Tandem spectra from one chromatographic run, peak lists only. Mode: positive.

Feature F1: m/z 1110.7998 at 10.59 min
{"mz": [226.952, 362.929, 430.916, 566.892, 498.903, 158.963, 634.878, 702.833, 702.866, 294.927, 216.925, 498.839, 270.974, 822.641, 530.862, 336.932, 352.900, 770.843],
 "intensity": [999, 864, 754, 291, 236, 198, 190, 157, 151, 111, 104, 94, 93, 83, 80, 77, 77, 75]}

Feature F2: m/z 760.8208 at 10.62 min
{"mz": [226.952, 184.074, 216.919, 352.896, 200.951, 218.918, 362.926, 158.964, 270.979, 185.071, 226.898, 294.933, 420.882, 354.891, 336.911, 284.898, 227.957, 422.885],
 "intensity": [999, 840, 397, 221, 219, 203, 146, 118, 108, 92, 87, 62, 57, 52, 47, 44, 42, 39]}

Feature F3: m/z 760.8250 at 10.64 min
{"mz": [226.951, 184.073, 216.924, 158.963, 294.944, 218.918, 200.945, 336.923, 352.897, 270.983, 362.923, 184.039, 430.896, 185.081, 422.881, 420.870, 286.980, 167.007],
 "intensity": [999, 727, 365, 171, 169, 121, 116, 102, 101, 88, 83, 56, 50, 50, 43, 39, 38, 38]}

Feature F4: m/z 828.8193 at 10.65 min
{"mz": [226.951, 352.901, 216.921, 218.918, 362.928, 270.975, 227.952, 200.943, 158.962, 422.890, 294.930, 420.848, 354.891, 244.972, 420.894, 674.508, 404.922, 298.027],
 "intensity": [999, 211, 200, 185, 109, 86, 77, 76, 76, 75, 70, 62, 61, 60, 48, 46, 43, 43]}

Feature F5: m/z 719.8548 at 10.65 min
{"mz": [226.952, 158.961, 200.956, 243.942, 216.923, 294.938, 362.933, 336.934, 135.001, 244.973, 229.012, 227.923, 175.040, 310.938, 176.006, 242.933],
 "intensity": [999, 331, 261, 234, 120, 102, 89, 70, 68, 68, 65, 63, 62, 59, 56, 52]}

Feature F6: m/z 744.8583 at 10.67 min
{"mz": [200.952, 270.976, 226.952, 336.927, 135.002, 268.951, 158.963, 134.980, 679.559, 338.972, 404.904, 210.051, 430.907, 216.910, 362.910, 312.035, 202.989, 134.022],
 "intensity": [999, 436, 371, 222, 148, 91, 89, 75, 70, 67, 60, 57, 56, 53, 52, 46, 45, 44]}

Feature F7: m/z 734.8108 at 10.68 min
{"mz": [226.950, 158.962, 430.910, 270.985, 294.932, 227.962, 392.887, 362.884, 200.945, 218.922, 324.897, 256.956, 362.913, 326.890, 420.907, 270.953, 397.018, 692.818],
 "intensity": [999, 211, 115, 97, 83, 67, 62, 59, 51, 50, 48, 46, 45, 41, 40, 34, 34, 32]}

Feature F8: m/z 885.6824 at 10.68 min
{"mz": [226.948, 270.978, 885.670, 362.921, 158.966, 406.957, 474.939, 200.955, 135.002, 430.908, 216.922, 352.896, 420.893, 340.957, 271.959, 652.876, 134.976, 244.979],
 "intensity": [999, 793, 422, 187, 174, 161, 138, 125, 122, 108, 98, 87, 87, 78, 74, 72, 71, 71]}

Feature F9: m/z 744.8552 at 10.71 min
{"mz": [200.951, 226.949, 270.970, 336.928, 158.966, 134.998, 336.886, 404.916, 133.982, 265.963, 472.900, 176.063, 132.992, 243.946, 268.936, 474.927, 216.926, 425.006],
 "intensity": [999, 522, 503, 350, 297, 274, 135, 135, 96, 87, 87, 78, 76, 75, 73, 69, 60, 59]}

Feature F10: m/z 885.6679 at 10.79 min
{"mz": [226.953, 885.670, 270.978, 135.001, 158.963, 216.920, 200.958, 474.937, 406.945, 336.924, 420.893, 362.931, 430.913, 200.931, 447.939, 243.942, 432.925, 284.944],
 "intensity": [999, 689, 625, 245, 204, 159, 145, 112, 104, 95, 91, 88, 81, 78, 76, 72, 69, 67]}

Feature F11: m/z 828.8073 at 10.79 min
{"mz": [226.949, 216.923, 352.893, 420.874, 270.978, 158.965, 362.929, 336.925, 200.955, 422.881, 294.934, 158.943, 430.924, 218.913, 420.830, 488.866, 354.875, 121.088],
 "intensity": [999, 371, 239, 215, 207, 202, 199, 191, 144, 131, 104, 101, 99, 93, 90, 74, 72, 69]}

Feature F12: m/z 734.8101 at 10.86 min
{"mz": [226.951, 158.967, 430.910, 362.922, 270.974, 294.945, 184.055, 218.914, 200.961, 306.877, 158.935, 352.893, 315.039, 200.933, 324.898, 135.002, 216.924, 311.990],
 "intensity": [999, 287, 118, 105, 87, 81, 61, 55, 54, 53, 50, 47, 44, 43, 41, 39, 38, 38]}

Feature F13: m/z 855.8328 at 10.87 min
{"mz": [226.950, 176.065, 362.905, 158.960, 200.947, 447.877, 270.977, 447.920, 312.041, 362.933, 243.945, 430.914, 308.888, 311.925, 135.005, 312.994, 310.928, 312.017],
 "intensity": [999, 181, 158, 141, 141, 130, 108, 108, 107, 105, 102, 92, 85, 84, 84, 77, 75, 75]}

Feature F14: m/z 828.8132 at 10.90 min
{"mz": [226.949, 216.923, 352.895, 158.969, 362.927, 270.982, 294.931, 200.951, 420.878, 218.918, 406.962, 135.000, 216.888, 227.951, 286.966, 284.910, 226.908, 430.913],
 "intensity": [999, 280, 216, 163, 155, 138, 115, 108, 104, 94, 90, 82, 80, 77, 72, 70, 64, 61]}

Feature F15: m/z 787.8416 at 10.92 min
{"mz": [226.950, 184.073, 243.945, 200.953, 135.004, 158.965, 447.908, 244.980, 312.042, 362.935, 430.900, 176.070, 362.906, 227.946, 311.008, 294.931, 437.185, 461.248],
 "intensity": [999, 359, 194, 174, 141, 141, 127, 120, 110, 79, 77, 71, 67, 67, 61, 59, 57, 57]}

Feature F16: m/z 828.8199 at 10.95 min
{"mz": [226.951, 216.923, 158.966, 352.903, 270.971, 135.002, 420.882, 362.921, 218.918, 200.951, 294.935, 354.895, 430.906, 474.953, 422.890, 526.225, 421.227, 264.280],
 "intensity": [999, 481, 268, 191, 174, 167, 150, 131, 125, 120, 114, 97, 87, 87, 76, 73, 64, 63]}

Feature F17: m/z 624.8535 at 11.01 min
{"mz": [622.034, 216.919, 226.949, 158.965, 200.952, 623.031, 540.017, 558.030, 218.924, 362.915, 477.993, 291.942, 352.904, 311.068, 270.973, 246.884, 621.912, 200.928],
 "intensity": [999, 327, 298, 297, 176, 172, 163, 145, 129, 91, 71, 70, 64, 59, 56, 54, 50, 48]}

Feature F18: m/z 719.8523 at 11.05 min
{"mz": [226.951, 200.953, 243.932, 158.967, 244.980, 158.946, 362.922, 312.044, 314.998, 200.930, 328.889, 176.058, 270.974, 380.968, 717.564, 242.940, 268.943, 362.959],
 "intensity": [999, 193, 154, 148, 128, 99, 81, 73, 71, 69, 62, 61, 59, 54, 50, 49, 49, 48]}

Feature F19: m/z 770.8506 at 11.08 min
{"mz": [226.948, 158.963, 362.923, 294.928, 430.914, 227.950],
 "intensity": [999, 166, 153, 77, 65, 42]}

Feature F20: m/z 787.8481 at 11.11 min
{"mz": [226.950, 184.070, 158.963, 243.943, 244.976, 430.894, 362.921, 135.007, 270.969, 176.063, 312.031, 378.877, 227.955, 226.885, 312.972, 447.896, 582.997, 336.916],
 "intensity": [999, 630, 259, 168, 158, 135, 130, 118, 109, 104, 89, 87, 83, 82, 82, 79, 72, 71]}

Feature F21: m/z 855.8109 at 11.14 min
{"mz": [226.952, 362.924, 270.973, 158.965, 430.913, 447.900, 294.939, 134.998, 244.973, 146.985, 446.883, 243.938, 175.027, 200.946, 315.000, 379.899, 243.979, 853.681],
 "intensity": [999, 199, 164, 158, 150, 148, 122, 111, 106, 95, 91, 81, 79, 77, 74, 69, 64, 60]}

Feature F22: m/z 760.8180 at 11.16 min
{"mz": [226.950, 184.072, 216.919, 158.963, 200.951, 226.918, 270.978, 294.934, 352.903, 693.553, 286.038, 167.048, 270.943, 218.910, 227.955, 418.948, 336.930, 359.024],
 "intensity": [999, 845, 280, 219, 203, 165, 147, 86, 81, 74, 69, 68, 64, 62, 60, 57, 54, 53]}

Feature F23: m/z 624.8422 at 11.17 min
{"mz": [622.032, 226.952, 216.921, 623.028, 158.962, 621.951, 539.954, 540.010, 200.957, 270.981, 331.949, 135.000, 291.944, 243.918, 373.968, 289.951, 413.972, 213.990],
 "intensity": [999, 322, 283, 276, 224, 199, 150, 146, 117, 98, 85, 79, 70, 58, 58, 57, 53, 52]}

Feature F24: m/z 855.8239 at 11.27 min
{"mz": [226.951, 158.960, 362.911, 294.926, 270.982, 200.950, 380.949, 498.881, 314.993, 158.936, 723.634, 176.066, 430.911, 216.915, 243.941, 270.946, 311.920, 336.915],
 "intensity": [999, 269, 238, 143, 128, 95, 94, 93, 89, 87, 87, 84, 83, 80, 79, 77, 77, 75]}

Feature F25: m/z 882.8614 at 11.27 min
{"mz": [226.949, 270.977, 336.920, 200.952, 406.961, 472.894, 406.934, 158.962, 134.999, 474.943, 362.921, 404.916, 338.957, 243.942, 475.922, 336.838, 540.889, 273.044],
 "intensity": [999, 929, 280, 245, 223, 201, 177, 176, 171, 158, 153, 144, 127, 107, 87, 82, 75, 65]}

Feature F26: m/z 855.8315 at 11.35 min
{"mz": [226.952, 294.940, 158.963, 362.930, 243.934, 200.952, 447.904, 270.974, 311.932, 336.923, 380.949, 135.003, 379.912, 450.990, 227.952, 430.896, 244.983, 158.924],
 "intensity": [999, 244, 226, 199, 174, 161, 153, 131, 127, 120, 119, 101, 98, 98, 88, 78, 77, 75]}

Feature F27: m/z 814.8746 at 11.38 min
{"mz": [270.980, 226.950, 200.953, 135.004, 336.925, 184.079, 404.909, 270.923, 271.975, 430.897, 269.993, 352.886, 200.929, 406.941, 158.963, 338.968, 243.956, 185.078],
 "intensity": [999, 696, 401, 312, 171, 164, 118, 108, 103, 102, 96, 87, 82, 80, 74, 72, 69, 64]}

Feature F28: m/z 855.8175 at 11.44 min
{"mz": [226.951, 158.962, 243.937, 362.926, 379.918, 430.889, 447.888, 312.028, 311.010, 270.978, 516.010, 265.967, 200.959, 430.923, 276.930, 380.950, 362.884, 270.945],
 "intensity": [999, 190, 165, 157, 152, 98, 95, 91, 90, 89, 89, 84, 83, 69, 65, 65, 62, 61]}

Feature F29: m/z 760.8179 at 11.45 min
{"mz": [226.952, 184.072, 158.962, 270.979, 135.006, 216.924, 430.918, 200.943, 218.926, 284.905, 228.960, 284.985, 252.968, 226.898, 269.993, 362.916, 284.933, 254.870],
 "intensity": [999, 795, 209, 161, 137, 123, 120, 109, 103, 87, 86, 69, 68, 64, 64, 64, 59, 58]}

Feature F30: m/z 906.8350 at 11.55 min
{"mz": [226.950, 362.927, 430.912, 294.939, 158.965, 498.894, 431.922, 363.923],
 "intensity": [999, 356, 236, 170, 67, 60, 34, 30]}

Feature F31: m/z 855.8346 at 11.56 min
{"mz": [226.949, 158.965, 362.918, 270.977, 447.901, 243.943, 294.942, 379.920, 430.922, 311.006, 437.188, 226.910, 294.908, 312.042, 176.044, 200.946, 243.999, 315.000],
 "intensity": [999, 369, 252, 220, 201, 166, 144, 135, 100, 92, 84, 80, 80, 78, 77, 77, 76, 74]}

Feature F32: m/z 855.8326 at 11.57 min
{"mz": [226.949, 243.942, 294.938, 362.926, 158.962, 270.979, 430.914, 362.902, 379.904, 134.997, 312.026, 315.008, 245.003, 447.889, 336.922, 498.907, 256.961, 200.950],
 "intensity": [999, 264, 169, 158, 148, 138, 138, 119, 106, 95, 95, 88, 83, 81, 73, 71, 69, 66]}

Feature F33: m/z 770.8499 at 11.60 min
{"mz": [226.949, 158.963, 362.923, 430.914, 294.934, 227.954],
 "intensity": [999, 159, 148, 92, 70, 38]}

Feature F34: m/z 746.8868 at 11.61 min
{"mz": [270.975, 226.949, 200.948, 135.000, 336.921, 158.958, 681.571, 338.951, 158.931, 270.904, 202.991, 134.009, 362.934, 340.962, 406.946, 268.923, 269.985, 269.004],
 "intensity": [999, 493, 393, 356, 150, 113, 104, 93, 86, 81, 75, 75, 71, 64, 56, 53, 53, 49]}

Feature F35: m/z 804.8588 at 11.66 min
{"mz": [226.950, 430.911, 362.920, 227.953, 158.966, 498.895, 294.933, 462.868, 312.041, 135.003, 363.917, 146.984, 566.880, 670.602, 407.935, 228.941, 770.845, 460.832],
 "intensity": [999, 267, 190, 120, 117, 109, 93, 69, 67, 65, 64, 57, 56, 53, 44, 44, 43, 38]}

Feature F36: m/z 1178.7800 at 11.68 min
{"mz": [226.951, 430.909, 362.923, 498.901, 566.892, 770.856, 702.857, 294.932, 634.889, 634.858, 838.804, 270.975, 362.860, 567.876, 906.840, 467.163, 702.802, 200.956],
 "intensity": [999, 901, 512, 340, 297, 227, 205, 197, 196, 139, 137, 99, 97, 93, 73, 70, 68, 65]}

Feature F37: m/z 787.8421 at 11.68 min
{"mz": [226.949, 184.072, 243.927, 362.922, 158.962, 312.030, 200.950, 227.958, 447.890, 532.905, 379.906, 134.998, 456.927, 270.987, 312.982, 314.016, 362.846, 245.086],
 "intensity": [999, 575, 219, 210, 190, 138, 103, 90, 90, 88, 82, 80, 74, 72, 70, 58, 56, 55]}

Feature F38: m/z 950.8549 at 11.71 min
{"mz": [226.949, 270.974, 158.965, 406.927, 430.911, 474.939, 406.956, 336.915, 362.929, 200.945, 135.003, 447.904, 294.936, 338.966, 566.902, 404.920, 341.212, 325.217],
 "intensity": [999, 589, 307, 220, 217, 212, 208, 172, 164, 120, 108, 107, 102, 91, 87, 84, 76, 75]}

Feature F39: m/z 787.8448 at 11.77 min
{"mz": [226.952, 158.960, 184.075, 243.940, 200.945, 176.065, 312.026, 362.926, 447.899, 294.942, 311.925, 430.883, 379.910, 310.921, 336.924, 241.063, 378.929, 185.067],
 "intensity": [999, 258, 208, 176, 119, 117, 117, 106, 90, 73, 71, 66, 52, 48, 48, 47, 43, 41]}

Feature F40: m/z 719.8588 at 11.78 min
{"mz": [226.954, 158.961, 243.948, 176.059, 294.945, 200.948, 312.045, 227.954, 175.032, 244.968, 379.102, 362.907, 134.009, 310.993, 243.913, 226.890, 162.050, 313.934],
 "intensity": [999, 246, 234, 153, 118, 105, 101, 91, 89, 83, 69, 66, 59, 59, 58, 57, 54, 54]}

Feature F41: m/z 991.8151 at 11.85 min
{"mz": [226.947, 430.907, 362.930, 379.918, 158.965, 227.959, 583.879, 270.977, 498.907, 447.911, 651.844, 243.931, 311.929, 294.926, 244.976, 135.004, 447.879, 200.940],
 "intensity": [999, 270, 262, 221, 168, 139, 134, 133, 102, 99, 99, 95, 95, 92, 88, 85, 78, 77]}

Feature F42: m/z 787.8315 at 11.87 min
{"mz": [226.951, 184.072, 243.939, 158.967, 227.958, 312.037, 226.896, 315.006, 200.950, 176.061, 447.900, 430.911, 175.037, 244.960, 177.030, 336.937, 294.955, 380.939],
 "intensity": [999, 397, 244, 211, 163, 122, 120, 118, 97, 92, 92, 84, 78, 74, 67, 67, 65, 65]}

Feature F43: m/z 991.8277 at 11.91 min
{"mz": [226.949, 362.924, 294.932, 430.916, 447.899, 158.966, 243.924, 515.985, 566.871, 270.973, 294.905, 498.892, 380.961, 472.889, 312.041, 430.887, 515.875, 379.912],
 "intensity": [999, 204, 189, 165, 161, 155, 117, 91, 89, 82, 79, 74, 68, 66, 64, 64, 64, 62]}

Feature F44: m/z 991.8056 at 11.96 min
{"mz": [226.950, 430.913, 294.941, 362.914, 158.966, 498.906, 243.937, 447.910, 311.004, 312.030, 379.917, 515.888, 294.916, 430.829, 634.876, 988.177, 270.972, 135.004],
 "intensity": [999, 201, 189, 179, 164, 155, 129, 101, 87, 86, 84, 83, 80, 78, 78, 78, 72, 69]}

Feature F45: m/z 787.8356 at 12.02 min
{"mz": [226.949, 184.068, 158.963, 362.929, 243.940, 308.949, 447.895, 430.903, 120.982, 134.999, 265.980, 379.914, 312.012, 696.958, 311.927, 310.003, 312.040, 227.959],
 "intensity": [999, 495, 242, 210, 190, 90, 79, 78, 73, 71, 66, 59, 58, 57, 56, 56, 56, 49]}

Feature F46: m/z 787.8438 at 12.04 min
{"mz": [226.952, 184.072, 243.941, 158.960, 430.913, 336.921, 135.004, 270.987, 294.928, 228.959, 244.969, 311.905, 362.915, 472.897, 312.024, 447.873, 362.885, 379.923],
 "intensity": [999, 436, 238, 231, 112, 86, 65, 60, 59, 58, 58, 57, 56, 53, 51, 51, 50, 49]}

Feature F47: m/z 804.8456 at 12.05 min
{"mz": [226.951, 430.913, 362.922, 158.963, 294.925, 566.885, 498.909, 295.939, 228.962, 366.956, 299.084, 311.938, 258.931, 596.960, 218.862, 270.971, 461.198, 369.199],
 "intensity": [999, 234, 219, 113, 74, 70, 65, 53, 49, 49, 46, 43, 41, 40, 39, 38, 37, 36]}

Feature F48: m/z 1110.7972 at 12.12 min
{"mz": [226.950, 430.907, 362.927, 566.893, 498.903, 294.935, 498.870, 822.654, 634.873, 823.650, 270.978, 158.966, 362.874, 200.952, 782.577, 226.899, 770.851, 431.912],
 "intensity": [999, 824, 626, 315, 312, 262, 236, 212, 186, 157, 143, 128, 128, 127, 106, 105, 100, 85]}

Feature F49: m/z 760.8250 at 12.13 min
{"mz": [184.072, 226.951, 216.921, 200.953, 158.962, 185.077, 336.920, 352.898, 353.916, 354.889, 227.953, 420.885],
 "intensity": [999, 407, 203, 75, 49, 49, 49, 46, 43, 38, 36, 31]}

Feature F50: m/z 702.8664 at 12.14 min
{"mz": [226.950, 158.963, 294.936, 227.950, 200.955, 228.950],
 "intensity": [999, 316, 110, 65, 42, 33]}

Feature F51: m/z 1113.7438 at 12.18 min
{"mz": [822.641, 1113.744, 226.950, 823.641, 362.932, 294.938, 824.660, 782.570, 634.885, 430.906, 566.885, 200.953, 158.957, 823.542, 264.275, 825.648, 336.921, 498.901],
 "intensity": [999, 507, 497, 476, 220, 147, 138, 116, 112, 112, 91, 84, 82, 77, 74, 73, 69, 69]}

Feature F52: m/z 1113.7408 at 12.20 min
{"mz": [822.641, 226.951, 823.650, 430.913, 362.924, 1113.743, 566.892, 824.659, 498.900, 158.964, 634.885, 566.841, 702.853, 431.917, 362.865, 782.563, 770.852, 838.855],
 "intensity": [999, 969, 879, 747, 548, 541, 293, 285, 279, 209, 177, 167, 147, 136, 128, 114, 110, 109]}

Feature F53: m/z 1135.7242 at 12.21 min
{"mz": [336.063, 226.951, 158.964, 430.910, 337.061, 822.641, 362.922, 848.654, 294.943, 420.886, 226.059, 335.987, 200.951, 634.873, 1132.765, 337.017, 1118.727, 840.620],
 "intensity": [999, 688, 247, 160, 130, 107, 105, 87, 82, 79, 73, 72, 71, 71, 68, 59, 57, 52]}

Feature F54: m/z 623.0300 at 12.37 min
{"mz": [623.030, 540.004, 477.993, 558.018, 475.991, 393.975, 415.979, 455.990, 331.963, 540.997, 413.979, 478.963, 351.949, 125.990, 269.944, 309.955, 458.981, 290.938],
 "intensity": [999, 914, 397, 309, 265, 185, 162, 154, 146, 139, 113, 87, 81, 79, 76, 73, 66, 63]}

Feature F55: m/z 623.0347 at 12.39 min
{"mz": [623.031, 540.004, 477.986, 558.017, 393.971, 475.993, 413.975, 455.984, 415.971, 541.005, 457.982, 373.961, 351.965, 331.953, 478.976, 287.940, 289.941, 539.897],
 "intensity": [999, 912, 417, 408, 303, 252, 222, 178, 165, 123, 92, 89, 82, 81, 78, 78, 75, 74]}

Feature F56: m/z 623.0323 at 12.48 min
{"mz": [540.007, 623.033, 477.989, 558.017, 393.970, 475.993, 455.993, 331.949, 413.980, 415.971, 541.007, 351.959, 333.950, 125.991, 559.026, 289.931, 476.997, 373.941],
 "intensity": [999, 876, 387, 315, 217, 214, 178, 146, 132, 121, 94, 90, 51, 51, 50, 50, 46, 46]}

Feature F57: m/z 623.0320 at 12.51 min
{"mz": [540.005, 623.031, 477.987, 558.014, 393.969, 455.977, 413.969, 475.990, 541.017, 415.968, 457.972, 331.947, 351.956, 478.980, 540.980, 287.951, 269.935, 289.935],
 "intensity": [999, 989, 445, 339, 214, 177, 175, 165, 131, 111, 95, 90, 81, 67, 63, 62, 61, 61]}

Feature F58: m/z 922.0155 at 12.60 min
{"mz": [922.022, 622.044, 622.008, 301.140, 284.878, 303.179, 601.991, 834.781, 789.996],
 "intensity": [999, 124, 114, 81, 51, 51, 48, 48, 45]}

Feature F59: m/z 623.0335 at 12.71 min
{"mz": [540.007, 623.031, 477.990, 558.015, 455.988, 475.992, 393.969, 415.972, 413.975, 331.954, 541.003, 351.957, 289.939, 457.984, 395.964, 125.990, 269.933, 391.979],
 "intensity": [999, 834, 344, 336, 262, 249, 246, 166, 137, 127, 109, 98, 80, 74, 61, 59, 58, 55]}

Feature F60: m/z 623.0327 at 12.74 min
{"mz": [540.007, 623.035, 477.988, 558.017, 475.993, 393.969, 455.988, 413.976, 415.972, 331.954, 541.006, 351.958, 289.943, 457.981, 353.952, 478.985, 287.951, 395.969],
 "intensity": [999, 865, 383, 350, 237, 220, 210, 139, 133, 131, 126, 107, 90, 84, 76, 71, 55, 53]}

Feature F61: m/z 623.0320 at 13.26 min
{"mz": [540.006, 623.033, 477.990, 558.016, 475.995, 393.970, 455.989, 415.971, 413.978, 331.953, 541.006, 351.959, 457.987, 289.940, 287.948, 559.018, 333.946, 478.989],
 "intensity": [999, 923, 424, 336, 222, 221, 200, 148, 131, 130, 108, 89, 81, 79, 55, 55, 54, 47]}

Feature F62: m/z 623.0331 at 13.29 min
{"mz": [540.006, 623.033, 477.990, 558.018, 393.969, 475.993, 455.985, 413.976, 415.970, 331.953, 541.003, 289.943, 351.960, 269.938, 353.953, 457.979, 478.980, 287.947],
 "intensity": [999, 895, 454, 376, 261, 219, 190, 184, 135, 113, 98, 95, 94, 67, 64, 62, 55, 53]}

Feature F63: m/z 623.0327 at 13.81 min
{"mz": [540.006, 623.032, 477.988, 558.018, 475.993, 393.970, 455.988, 413.977, 331.954, 415.972, 541.006, 351.958, 457.981, 289.944, 395.967, 353.955, 478.987, 559.019],
 "intensity": [999, 853, 392, 325, 227, 208, 188, 170, 141, 140, 109, 89, 76, 75, 53, 50, 50, 48]}

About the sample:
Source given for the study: animalia
MS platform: maXis
Preparation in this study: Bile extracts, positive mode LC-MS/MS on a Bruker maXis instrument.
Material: bile
Method: positive mode LC-MS/MS, maXis
Dataset: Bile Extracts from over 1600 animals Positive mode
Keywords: Bile Acids, Animals, Bile Salts
